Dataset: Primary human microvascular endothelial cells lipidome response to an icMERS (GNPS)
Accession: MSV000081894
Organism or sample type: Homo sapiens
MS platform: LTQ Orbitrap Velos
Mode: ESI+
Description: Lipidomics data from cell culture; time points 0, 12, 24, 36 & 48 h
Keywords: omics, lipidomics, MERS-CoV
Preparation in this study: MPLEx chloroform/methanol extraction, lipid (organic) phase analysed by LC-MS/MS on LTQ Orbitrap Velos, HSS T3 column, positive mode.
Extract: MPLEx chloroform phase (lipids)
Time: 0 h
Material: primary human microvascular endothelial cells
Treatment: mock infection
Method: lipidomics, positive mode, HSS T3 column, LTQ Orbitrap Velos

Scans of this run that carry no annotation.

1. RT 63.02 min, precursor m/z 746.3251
LARGE, 10-100% at m/z 184.0720, 604.6566, 605.6777, 727.7686.
SMALL, 0-10% at m/z 364.2968, 379.3700, 393.3019, 685.7892, 709.7955, 728.7925.

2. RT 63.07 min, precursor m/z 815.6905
LARGE, 10-100% at m/z 184.0703, 185.0444, 630.6385, 797.7604.
SMALL, 0-10% at m/z 186.0658, 674.6839.

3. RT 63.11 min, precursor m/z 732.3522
LARGE, 10-100% at m/z 184.0407, 675.6431, 713.7430, 714.7086.
SMALL, 0-10% at m/z 475.4167, 476.4506, 573.6211, 672.7573, 676.6008, 700.9171.

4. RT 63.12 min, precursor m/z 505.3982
LARGE, 10-100% at m/z 193.1957, 283.3369, 486.4895, 487.5401.
SMALL, 0-10% at m/z 109.0599, 123.1238, 137.1772, 165.0862, 205.0991, 282.2663.

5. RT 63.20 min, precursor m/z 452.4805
LARGE, 10-100% at m/z 352.4150, 368.4550, 434.4871, 435.3888.

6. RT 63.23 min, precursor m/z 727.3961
LARGE, 10-100% at m/z 333.3899, 335.3578, 339.9724, 341.1220, 341.9981, 709.5343, 710.3784.
SMALL, 0-10% at m/z 153.1152, 454.3987, 552.5867.

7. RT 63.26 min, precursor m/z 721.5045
LARGE, 10-100% at m/z 184.0224, 255.2734, 580.6030, 660.6925, 661.6145, 663.7518, 686.7031, 702.7003, 703.6486, 704.6481.

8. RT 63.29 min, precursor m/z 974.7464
LARGE, 10-100% at m/z 309.3643, 632.7509, 956.8807.
SMALL, 0-10% at m/z 297.2781, 614.7504, 650.7609, 794.8493, 914.9940, 936.8973, 939.9448.

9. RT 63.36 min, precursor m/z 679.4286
LARGE, 10-100% at m/z 567.3181, 623.4008, 661.6805.
SMALL, 0-10% at m/z 511.3211, 621.8912, 624.0164, 660.6904, 662.5850.

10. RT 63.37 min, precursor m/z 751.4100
LARGE, 10-100% at m/z 340.0247, 371.0518, 734.3480.
SMALL, 0-10% at m/z 372.0731, 373.0640, 377.4218, 390.3253, 566.2278, 695.6887, 732.7825.

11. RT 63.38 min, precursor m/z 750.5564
LARGE, 10-100% at m/z 184.0730, 185.0766, 371.0460, 372.0490, 387.2885.
SMALL, 0-10% at m/z 109.1009, 186.0772, 361.2730, 364.2601, 390.2772.

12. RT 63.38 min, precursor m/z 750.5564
LARGE, 10-100% at m/z 184.0381, 361.2663, 364.3087, 371.0667, 372.0472, 387.3135, 390.3103, 732.7539.
SMALL, 0-10% at m/z 694.5938, 731.9005.

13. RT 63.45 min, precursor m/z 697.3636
LARGE, 10-100% at m/z 309.2780, 310.2815, 311.2935, 312.2972, 641.5046.
SMALL, 0-10% at m/z 95.0850, 97.1006, 109.1008, 123.1167, 267.2677.

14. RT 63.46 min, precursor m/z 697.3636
LARGE, 10-100% at m/z 309.3257, 310.3081, 311.3311, 312.3272, 323.3268, 641.5710, 678.7489, 679.8718, 680.6241.
SMALL, 0-10% at m/z 339.9405.

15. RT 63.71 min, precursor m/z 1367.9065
LARGE, 10-100% at m/z 802.7017, 821.5907, 984.9773, 1147.1565, 1350.2352.
SMALL, 0-10% at m/z 660.7550, 800.5094, 822.8207, 1324.5446, 1328.9800.

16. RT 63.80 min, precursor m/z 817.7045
LARGE, 10-100% at m/z 184.0723, 185.0291, 799.7744.
SMALL, 0-10% at m/z 186.0499, 632.5984, 799.1273.

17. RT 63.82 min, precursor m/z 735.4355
LARGE, 10-100% at m/z 184.0253, 379.3434, 593.7229, 594.6291, 718.1790.
SMALL, 0-10% at m/z 322.0255, 361.3680, 716.7991.

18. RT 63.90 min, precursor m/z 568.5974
LARGE, 10-100% at m/z 267.2680, 268.2715, 568.6005.
SMALL, 0-10% at m/z 269.2745, 296.3305, 300.3256, 301.3289, 494.5287, 549.5790, 550.5908.

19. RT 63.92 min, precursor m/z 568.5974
LARGE, 10-100% at m/z 268.2812, 269.2786, 296.3622, 300.3612, 301.3701, 550.6407.
SMALL, 0-10% at m/z 298.3282, 312.3601, 494.5583, 549.6326.

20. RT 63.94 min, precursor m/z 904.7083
LARGE, 10-100% at m/z 184.0159, 886.9056.
SMALL, 0-10% at m/z 185.0564, 590.4374, 593.5220, 721.6354, 844.7123, 845.7118, 885.9671, 887.7811.

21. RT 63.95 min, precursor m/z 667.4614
LARGE, 10-100% at m/z 254.0435, 311.3223, 312.3098, 611.4728.
SMALL, 0-10% at m/z 356.3564, 555.3522, 648.7487, 649.7361.

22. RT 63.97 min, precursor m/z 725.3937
LARGE, 10-100% at m/z 333.3623, 340.0094, 351.3578, 669.6340, 706.8353, 707.8358, 708.5377.
SMALL, 0-10% at m/z 364.3727, 538.5791, 651.5400.

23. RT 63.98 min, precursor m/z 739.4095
LARGE, 10-100% at m/z 339.9939, 347.3011, 365.3615, 722.2115.
SMALL, 0-10% at m/z 593.8088, 614.7555, 615.7526, 683.7392, 720.8453.

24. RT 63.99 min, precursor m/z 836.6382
LARGE, 10-100% at m/z 146.9815, 654.6148, 778.6064.
SMALL, 0-10% at m/z 184.0730, 614.6220, 632.6333.

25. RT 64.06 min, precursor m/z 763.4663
LARGE, 10-100% at m/z 184.0310, 321.9927, 389.3789, 407.4050, 621.6453, 746.2930.
SMALL, 0-10% at m/z 578.5032, 620.7007, 622.6559, 744.9212.

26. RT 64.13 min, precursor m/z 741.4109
LARGE, 10-100% at m/z 342.1467, 365.4020, 367.3971, 467.5071, 468.4453, 552.6874, 624.7688, 722.8312, 723.8472, 724.6209.

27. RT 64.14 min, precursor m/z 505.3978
LARGE, 10-100% at m/z 151.1139, 487.5742, 488.5596.
SMALL, 0-10% at m/z 123.1359, 125.0765, 137.1066, 179.2029, 207.2468, 295.3703, 393.4030.

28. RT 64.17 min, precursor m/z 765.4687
LARGE, 10-100% at m/z 321.9680, 324.0243, 389.4102, 391.4522, 407.3596, 408.4099, 409.4430, 580.5394, 709.6954, 748.2239.

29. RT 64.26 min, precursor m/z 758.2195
LARGE, 10-100% at m/z 149.0447, 221.0841, 225.0427, 281.0507, 299.0613, 341.0172, 355.0695, 359.0280, 415.0361, 429.0876.

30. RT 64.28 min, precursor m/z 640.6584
LARGE, 10-100% at m/z 352.3920, 412.4445, 482.5300, 594.6532, 622.6803.
SMALL, 0-10% at m/z 296.3080, 468.4916, 496.5410, 580.6238, 606.6837.

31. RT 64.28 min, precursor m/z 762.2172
LARGE, 10-100% at m/z 149.0445, 184.0730, 281.0504, 283.0478, 301.0583.
SMALL, 0-10% at m/z 185.0763, 221.0840, 343.0149, 361.0247, 417.0343.

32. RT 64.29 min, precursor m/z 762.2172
LARGE, 10-100% at m/z 184.0436, 281.0292, 282.0862, 283.0603, 431.1401, 505.1475, 506.1146, 507.1195, 620.6819, 621.7732.

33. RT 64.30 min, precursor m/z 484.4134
LARGE, 10-100% at m/z 232.2382, 233.1758, 466.5338, 467.4612.

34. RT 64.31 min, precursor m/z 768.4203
LARGE, 10-100% at m/z 184.0702, 468.5355, 494.4544, 495.5411, 578.5890, 627.6134, 711.6773, 712.7412, 749.7817, 750.8012.

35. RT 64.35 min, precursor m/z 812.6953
LARGE, 10-100% at m/z 184.0731, 207.9978, 264.2680, 420.3543, 421.3582.
SMALL, 0-10% at m/z 95.0850, 109.1010, 419.3513, 605.5485, 671.6335.

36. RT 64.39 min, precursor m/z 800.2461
LARGE, 10-100% at m/z 184.0452, 615.6651, 645.6887, 658.6707, 659.6370, 740.7217, 741.8615, 742.8573, 781.7781, 782.9722.

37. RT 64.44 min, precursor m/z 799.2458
LARGE, 10-100% at m/z 184.0202, 404.2937, 460.3615, 657.6681, 658.6835, 739.6804, 740.6809, 780.7373, 781.7671, 782.6204.

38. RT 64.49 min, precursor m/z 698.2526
LARGE, 10-100% at m/z 147.0654, 149.0447, 207.0321, 221.0841, 225.0427, 239.0946, 281.0506, 295.1026, 299.0613, 369.1212.

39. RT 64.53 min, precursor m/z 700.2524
LARGE, 10-100% at m/z 149.0446, 221.0840, 222.0843, 223.0806, 225.0426, 227.0390, 239.0945, 281.0505, 295.1024, 299.0613.

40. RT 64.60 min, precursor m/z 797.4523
LARGE, 10-100% at m/z 184.0730, 264.2680, 265.2713, 266.2746.
SMALL, 0-10% at m/z 124.9995, 185.0766, 252.2682, 253.2714, 282.2784, 283.2817.

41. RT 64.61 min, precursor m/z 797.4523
LARGE, 10-100% at m/z 423.4663, 616.7272, 780.3749.
SMALL, 0-10% at m/z 184.1848, 264.3053, 265.2723, 615.7708, 617.7249, 634.7167, 778.7495.

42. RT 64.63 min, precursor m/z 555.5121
LARGE, 10-100% at m/z 173.1371, 201.1416, 537.6138.
SMALL, 0-10% at m/z 145.1045, 202.1347, 219.1176, 243.2048, 261.2835, 499.4284, 538.6224.

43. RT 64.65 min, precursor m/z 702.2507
LARGE, 10-100% at m/z 221.1151, 223.0886, 295.1476, 296.1309, 297.0898, 370.1449, 371.1634, 373.1658, 683.7500, 685.0529.

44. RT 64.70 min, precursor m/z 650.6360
LARGE, 10-100% at m/z 632.7344, 633.7137.
SMALL, 0-10% at m/z 587.5212, 592.8073, 594.6791, 604.7053, 614.6699, 615.6815, 618.6701.

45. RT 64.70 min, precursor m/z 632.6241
LARGE, 10-100% at m/z 252.2687, 253.2721, 264.2684, 265.2716, 266.2750, 282.2790, 283.2823.
SMALL, 0-10% at m/z 284.2850, 613.6105, 632.6276.

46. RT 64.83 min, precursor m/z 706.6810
LARGE, 10-100% at m/z 184.0731, 580.3632, 706.6719.
SMALL, 0-10% at m/z 109.1006, 264.2675, 407.3135, 409.3325, 453.2204, 454.2217, 601.5212.

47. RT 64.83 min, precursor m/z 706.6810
LARGE, 10-100% at m/z 184.1076, 409.3756, 579.4209, 580.4399, 601.5838, 630.7711, 648.7676, 671.7558, 688.7659, 689.7921.

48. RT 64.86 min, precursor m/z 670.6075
LARGE, 10-100% at m/z 502.3519, 558.4143, 670.6089.
SMALL, 0-10% at m/z 95.0851, 113.0595, 131.0700, 446.2907, 501.3487, 557.4114, 614.4783.

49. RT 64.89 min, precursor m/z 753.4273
LARGE, 10-100% at m/z 340.0471, 361.4197, 362.4155, 379.4111, 380.3128, 736.3254.
SMALL, 0-10% at m/z 341.0242, 381.2936, 697.6025, 737.4796.

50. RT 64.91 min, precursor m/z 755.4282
LARGE, 10-100% at m/z 339.9866, 341.9376, 379.4035, 380.4575, 381.4361, 738.3004.
SMALL, 0-10% at m/z 341.0135, 454.5524, 699.7009, 736.9015.

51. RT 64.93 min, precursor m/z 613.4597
LARGE, 10-100% at m/z 264.2683, 265.2716, 389.2109, 445.2730, 496.5453, 500.3282, 501.3362, 539.3876, 557.3990, 613.4648.

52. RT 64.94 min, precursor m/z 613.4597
LARGE, 10-100% at m/z 264.2849, 501.3464, 557.4070.
SMALL, 0-10% at m/z 265.2758, 445.2907, 496.5859, 539.3880, 550.6452, 594.6645, 595.6303.

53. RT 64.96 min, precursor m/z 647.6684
LARGE, 10-100% at m/z 151.1710, 193.2394, 591.3396, 611.7466, 629.6837, 630.7281.
SMALL, 0-10% at m/z 179.1763, 585.7333, 587.6768, 601.6416.

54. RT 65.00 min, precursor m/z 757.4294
LARGE, 10-100% at m/z 342.0712, 343.0967, 363.4370, 379.4061, 380.4019, 381.4442, 382.3181, 738.5594, 739.8353, 740.5835.

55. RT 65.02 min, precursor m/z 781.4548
LARGE, 10-100% at m/z 392.3506, 639.6967, 640.6718, 763.8238.
SMALL, 0-10% at m/z 390.3427, 393.3774, 720.8939, 725.6492, 762.7525, 764.6144.

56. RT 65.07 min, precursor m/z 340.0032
LARGE, 10-100% at m/z 130.9912, 276.0423, 340.0043.
SMALL, 0-10% at m/z 104.0161, 105.0240, 121.0190, 196.9828, 216.9893, 218.9847, 230.0207.

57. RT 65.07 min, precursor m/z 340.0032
LARGE, 10-100% at m/z 104.1170, 219.0415, 263.0476, 276.0715.
SMALL, 0-10% at m/z 124.0423, 131.0578, 169.0437, 197.0452, 323.3585.

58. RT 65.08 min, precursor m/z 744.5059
LARGE, 10-100% at m/z 603.5318, 725.7454, 726.7570.
SMALL, 0-10% at m/z 184.0446, 364.3034, 474.4011, 684.7121, 686.8463, 708.7173, 727.5833.

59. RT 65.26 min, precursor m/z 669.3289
LARGE, 10-100% at m/z 295.2585, 311.2883, 324.3660, 524.5546, 538.6174, 552.6051, 613.5227, 650.7182, 651.7226, 652.3867.

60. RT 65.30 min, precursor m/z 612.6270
LARGE, 10-100% at m/z 262.2719, 594.6202.
SMALL, 0-10% at m/z 151.1938, 264.2112, 356.4352, 357.1776, 368.4376, 577.5355, 593.7594, 595.4631.
